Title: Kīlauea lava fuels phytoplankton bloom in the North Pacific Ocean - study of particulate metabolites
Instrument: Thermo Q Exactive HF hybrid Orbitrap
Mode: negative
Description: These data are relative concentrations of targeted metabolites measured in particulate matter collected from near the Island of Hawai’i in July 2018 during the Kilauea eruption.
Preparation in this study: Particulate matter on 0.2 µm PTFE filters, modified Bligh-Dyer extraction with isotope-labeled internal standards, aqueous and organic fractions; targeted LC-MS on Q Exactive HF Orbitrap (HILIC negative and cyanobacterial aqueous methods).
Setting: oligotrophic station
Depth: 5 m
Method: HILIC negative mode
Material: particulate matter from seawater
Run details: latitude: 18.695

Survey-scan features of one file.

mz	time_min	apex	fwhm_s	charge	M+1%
207.9530	13.99	9.2e4	20	-	-
198.9676	13.99	8.1e4	6	-	-
134.9845	13.99	6.7e4	12	-	-
150.9586	14.01	1.4e5	86	-	-
84.0079	14.04	6.5e4	8	-	-
61.0271	14.05	1.5e5	14	-	-
103.9884	14.07	1.3e5	26	-	-
115.0026	14.09	9.2e4	5	-	-
283.6297	14.09	7.2e4	46	-	-
228.0701	14.09	6.7e4	15	-	-
220.9383	14.09	5.7e4	10	-	-
560.8764	14.10	7.7e4	8	-	-
109.0397	14.12	1.6e5	5	-	-
132.0558	14.12	1.4e5	11	-	-
311.8978	14.12	1.1e5	32	-	-
117.0183	14.12	6.2e4	8	-	-
211.2821	14.12	5.8e4	5	-	-
175.0306	14.12	5.8e4	10	-	-
96.9534	14.12	5.1e4	13	-	-
116.9334	14.13	2.0e5	75	-	-
312.8970	14.13	7.5e4	24	-	-
192.9719	14.15	3.1e5	158	-	-
107.0352	14.15	2.9e5	5	-	-
91.0290	14.15	1.4e5	10	-	-
60.9669	14.15	1.3e5	8	-	-
118.0403	14.15	8.4e4	14	-	-
264.9434	14.15	8.1e4	16	-	-
61.0367	14.15	7.9e4	23	-	-
212.8345	14.16	8.8e4	41	-	-
101.0233	14.16	7.3e4	21	-	-
60.8695	14.18	3.4e5	6	-	-
60.9568	14.18	1.7e5	26	-	-
60.9571	14.19	1.5e5	11	-	-
115.0390	14.19	1.3e5	44	-	-
61.0050	14.21	1.1e5	18	-	-
270.0662	14.21	1.1e5	20	-	-
214.8325	14.21	8.9e4	27	-	-
289.0333	14.21	7.6e4	14	-	-
312.3981	14.24	7.5e4	5	-	-
250.9633	14.24	6.5e4	8	-	-
